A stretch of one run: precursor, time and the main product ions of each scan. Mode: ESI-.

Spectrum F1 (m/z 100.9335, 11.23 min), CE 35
100.9328|999 95.3512|642 93.8814|712 90.8061|633 82.5542|655 70.2893|577 58.6993|800

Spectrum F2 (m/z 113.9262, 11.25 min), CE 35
113.9255|895 97.9307|999 63.9031|55 52.9256|59

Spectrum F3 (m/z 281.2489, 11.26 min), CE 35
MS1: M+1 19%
281.2472|999 96.9594|5

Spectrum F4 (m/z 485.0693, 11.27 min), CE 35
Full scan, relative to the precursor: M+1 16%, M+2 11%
469.0359|58 387.0325|999 387.0041|53 367.0267|261 347.0201|64 327.0148|66 309.0049|347 307.0091|102 288.9985|178 281.2466|50
268.9919|57 248.9869|156 240.9980|303 239.0015|72 232.9725|86 230.9772|442 152.9835|64 130.9432|66 112.9848|48 100.9331|134
96.9918|92 96.9594|54

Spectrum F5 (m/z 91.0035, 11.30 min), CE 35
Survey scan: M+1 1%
69.2006|999 66.7714|977 64.3691|947 58.6119|923 58.2892|854 50.3454|919

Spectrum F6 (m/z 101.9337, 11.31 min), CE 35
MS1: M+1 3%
92.9466|999 82.9408|856 67.0930|919

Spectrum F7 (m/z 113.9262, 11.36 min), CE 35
113.9256|793 110.7455|43 100.2228|48 97.9307|999 82.9733|44 71.8667|38 66.4964|41 63.7060|36

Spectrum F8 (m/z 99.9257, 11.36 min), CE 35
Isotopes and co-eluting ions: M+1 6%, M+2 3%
99.9251|999 79.8349|102 75.2140|115 70.9454|115 56.8636|101 56.1669|99 53.2208|101

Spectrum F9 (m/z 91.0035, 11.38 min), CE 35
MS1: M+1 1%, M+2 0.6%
76.4294|917 75.6652|981 75.3123|967 73.5334|912 66.6132|999 56.8362|819

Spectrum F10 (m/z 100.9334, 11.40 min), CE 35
100.9329|999 83.9303|251

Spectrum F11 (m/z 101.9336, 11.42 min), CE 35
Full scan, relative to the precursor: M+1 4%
85.2372|898 75.8194|874 69.7805|905 67.2420|739 62.4758|937 58.5938|999 57.3103|864

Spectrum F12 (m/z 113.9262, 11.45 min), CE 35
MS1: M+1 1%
113.9255|954 97.9307|999 81.9357|54 80.8910|43

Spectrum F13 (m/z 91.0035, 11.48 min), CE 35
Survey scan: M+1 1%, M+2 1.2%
73.6539|998 71.3865|953 69.8761|907 66.0726|999 59.3773|889 52.2813|995 51.5288|825

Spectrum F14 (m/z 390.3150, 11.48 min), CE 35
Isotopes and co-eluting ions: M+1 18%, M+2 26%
321.3736|783 316.7535|856 223.2533|848 216.9841|745 175.8747|700 138.9530|999 118.0252|693 86.1042|704 67.0798|750 59.9067|682
57.0760|664

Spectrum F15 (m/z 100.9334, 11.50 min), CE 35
100.9328|999 90.9825|267 83.9301|505 65.0597|274

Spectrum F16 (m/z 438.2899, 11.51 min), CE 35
395.2549|25 377.2448|520 196.0371|34 140.0110|665 78.9585|999

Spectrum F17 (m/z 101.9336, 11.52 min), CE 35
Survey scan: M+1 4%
85.4800|830 85.2323|936 84.6815|927 82.8550|852 80.4479|921 78.3867|913 76.1137|822 66.5967|999 60.8187|822 59.3039|827
58.6426|940 55.5793|867 54.5304|869

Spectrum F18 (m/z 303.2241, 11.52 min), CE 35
289.1259|196 286.3117|166 259.2444|999 257.2261|184 252.2678|159 205.1953|233 148.8112|200 79.9565|187 50.0493|166

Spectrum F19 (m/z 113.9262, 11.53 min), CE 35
113.9255|775 97.9307|999 75.6178|36 71.3869|34 62.1420|33 61.3147|30 61.3097|33 55.2339|29

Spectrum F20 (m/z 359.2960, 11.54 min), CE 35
359.2939|372 329.0227|36 328.0147|80 315.0431|292 312.9909|71 285.0325|132 284.0248|448 270.0092|341 269.0014|999 254.0145|51
241.0069|30

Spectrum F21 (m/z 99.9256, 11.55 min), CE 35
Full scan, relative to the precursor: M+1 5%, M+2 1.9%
99.9251|999 92.1066|47 80.7384|49 69.8616|50 67.7267|47 61.7151|50 61.0501|52 55.3084|43

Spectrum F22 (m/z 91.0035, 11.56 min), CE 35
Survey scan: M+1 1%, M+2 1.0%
75.7355|999 65.9827|869

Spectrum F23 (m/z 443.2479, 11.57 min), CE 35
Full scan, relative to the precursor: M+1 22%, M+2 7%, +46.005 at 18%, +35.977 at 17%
443.2453|137 427.2141|482 359.1519|999 159.0838|25

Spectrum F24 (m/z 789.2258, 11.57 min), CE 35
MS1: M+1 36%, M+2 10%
283.2630|35 279.2316|30 130.9434|566 100.9330|999

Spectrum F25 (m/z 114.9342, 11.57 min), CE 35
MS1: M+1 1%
114.9333|999 97.9307|959 64.9452|61

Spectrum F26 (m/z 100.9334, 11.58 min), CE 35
100.9329|999 88.1212|307

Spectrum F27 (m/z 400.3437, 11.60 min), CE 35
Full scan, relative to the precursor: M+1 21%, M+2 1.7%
355.1565|454 272.8883|316 258.8348|344 228.1487|383 144.0847|341 100.9329|999 99.9251|693 62.8840|320 51.0253|370

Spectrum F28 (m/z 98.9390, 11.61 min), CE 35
94.8145|999 71.1596|917 68.0466|852 60.5979|744 57.5676|831 54.4262|751

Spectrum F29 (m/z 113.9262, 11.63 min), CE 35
113.9255|899 97.9307|999 81.1811|42 79.3283|45 76.1188|44 73.5738|43 69.0917|47 63.3222|45 52.5112|43 50.2723|42

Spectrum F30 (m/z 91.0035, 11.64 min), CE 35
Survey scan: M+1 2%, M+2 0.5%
74.3123|896 64.2948|999 58.6106|779 51.0310|924

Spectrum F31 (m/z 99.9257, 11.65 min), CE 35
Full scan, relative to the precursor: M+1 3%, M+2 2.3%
99.9251|999 83.2759|79 81.5254|67 64.6102|73 64.4160|76 56.2191|65 51.6487|78

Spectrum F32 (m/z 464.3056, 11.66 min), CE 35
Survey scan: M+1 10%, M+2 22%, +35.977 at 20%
464.3062|999 403.2530|28 267.2704|90 267.2317|13 266.2558|29 265.2528|39 198.0413|49 197.0407|66 196.0370|248 166.0263|8
152.9949|24 142.0154|23 141.0140|18 140.0110|196 122.0004|14 80.9628|33 78.9585|362

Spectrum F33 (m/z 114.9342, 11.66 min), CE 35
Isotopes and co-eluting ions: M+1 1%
114.9334|906 100.3129|85 97.9307|999 96.6543|70 75.3837|65 64.1628|69 57.2787|74 56.4572|63 56.1665|80 53.1201|70

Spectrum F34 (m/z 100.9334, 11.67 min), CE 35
100.9329|999 94.3352|229 50.2524|245

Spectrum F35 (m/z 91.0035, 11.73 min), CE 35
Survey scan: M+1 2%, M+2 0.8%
68.4360|912 65.8101|937 58.9694|999 56.3733|999

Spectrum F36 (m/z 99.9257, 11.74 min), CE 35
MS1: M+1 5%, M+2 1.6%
99.9251|999 81.6882|84 64.6277|70 53.8625|72 51.6614|74

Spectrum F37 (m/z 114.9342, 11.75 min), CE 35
114.9334|906 108.6072|70 97.9307|999 88.9598|73 70.7915|65

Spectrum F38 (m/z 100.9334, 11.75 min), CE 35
100.9328|999 93.4243|352 74.2471|295 52.3095|274 51.1332|340

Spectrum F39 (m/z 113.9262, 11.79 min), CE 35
113.9255|822 97.9306|999 81.9358|62 51.0620|44

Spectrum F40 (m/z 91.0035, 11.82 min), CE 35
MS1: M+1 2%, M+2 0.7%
81.9667|999 81.3043|917 78.7227|882 72.0172|838 69.8621|873 63.5409|896 58.7012|838 50.5513|862

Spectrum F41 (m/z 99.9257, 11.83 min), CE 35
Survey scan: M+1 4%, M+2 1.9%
99.9252|999 89.1073|60 85.0466|56 70.0472|56

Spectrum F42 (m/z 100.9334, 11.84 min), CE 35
100.9329|999 84.0106|233

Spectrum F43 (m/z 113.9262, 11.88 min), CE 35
113.9255|716 97.9307|999 92.9207|57 79.8710|65

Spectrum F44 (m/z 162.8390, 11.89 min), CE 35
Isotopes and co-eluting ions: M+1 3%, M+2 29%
162.8380|999 120.8451|110 118.9916|347 78.9921|118 57.0357|104 50.9783|123

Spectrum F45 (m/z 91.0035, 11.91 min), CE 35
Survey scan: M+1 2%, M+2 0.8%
75.9889|873 68.6029|799 68.1814|999 66.5113|914 65.9641|836 58.7975|833 51.6688|838 50.5108|822

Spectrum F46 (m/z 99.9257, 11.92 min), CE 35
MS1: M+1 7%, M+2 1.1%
99.9251|999 76.2802|64 75.9081|72 62.4881|62 56.5347|73

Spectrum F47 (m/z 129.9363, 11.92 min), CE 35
116.5941|58 98.9384|70 97.9305|74 95.6045|56 85.6437|57 72.4246|70 63.5363|60 61.9878|999 61.4766|63 60.7123|68
58.2471|56

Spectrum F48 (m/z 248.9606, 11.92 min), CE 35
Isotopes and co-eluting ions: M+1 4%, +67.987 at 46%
169.0649|77 164.9263|36 148.8261|23 148.8163|30 148.8077|31 136.9314|45 136.9090|58 129.0305|20 112.9849|999 108.0211|30
100.9327|22 92.9195|49 79.9566|38 78.9584|21 70.9155|21

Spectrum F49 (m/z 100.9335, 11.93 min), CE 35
100.9328|999 82.0711|446

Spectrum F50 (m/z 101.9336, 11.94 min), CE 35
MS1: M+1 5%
86.7545|933 69.7355|840 52.2376|999 51.0805|933

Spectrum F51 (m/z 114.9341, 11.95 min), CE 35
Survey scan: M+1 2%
114.9334|845 97.9307|999 94.0593|62 93.0795|68

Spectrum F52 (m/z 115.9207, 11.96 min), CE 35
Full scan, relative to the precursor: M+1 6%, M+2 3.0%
115.9200|878 99.9252|999

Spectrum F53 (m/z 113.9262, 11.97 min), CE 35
113.9255|825 101.3354|56 99.5869|60 97.9307|999 78.7239|57 78.7084|61 72.7400|58 66.3516|55 54.4597|59 52.0788|52

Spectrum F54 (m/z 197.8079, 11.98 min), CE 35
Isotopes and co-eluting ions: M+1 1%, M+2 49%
197.8069|556 162.8382|999 160.8411|409 129.9749|25 112.9846|23 103.9758|34 61.9879|58

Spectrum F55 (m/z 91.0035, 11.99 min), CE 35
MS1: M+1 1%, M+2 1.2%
63.8616|999 56.1509|994 50.6997|988

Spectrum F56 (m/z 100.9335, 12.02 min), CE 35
100.9328|999 93.3693|329 82.1382|325 77.5501|345 75.3360|414 68.3390|427 63.1583|394 60.7120|421 58.4368|322 50.5401|321

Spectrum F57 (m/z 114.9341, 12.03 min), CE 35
114.9334|872 110.4546|52 108.3350|59 105.3179|60 97.9307|999 96.8271|51 93.3480|54 77.2160|51 71.9993|54

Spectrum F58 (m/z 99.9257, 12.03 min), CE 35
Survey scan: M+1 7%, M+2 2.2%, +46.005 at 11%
99.9251|999 81.3548|58 79.8061|49 78.7696|52 63.7682|74

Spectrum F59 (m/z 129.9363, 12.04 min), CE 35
124.8855|49 97.9307|75 88.0397|74 70.9565|45 61.9879|999

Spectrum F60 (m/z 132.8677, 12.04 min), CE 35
132.8671|227 115.9200|999 102.9369|44 102.9313|268 100.9330|641 99.9251|184

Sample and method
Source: Homo sapiens
MS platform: Thermo Fusion Tribrid Orbitrap
Material: colon biopsy
Clinical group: non-IBD control
Treatment: none (non-IBD control)
This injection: factor: Control; sample source: Biopsy
Title: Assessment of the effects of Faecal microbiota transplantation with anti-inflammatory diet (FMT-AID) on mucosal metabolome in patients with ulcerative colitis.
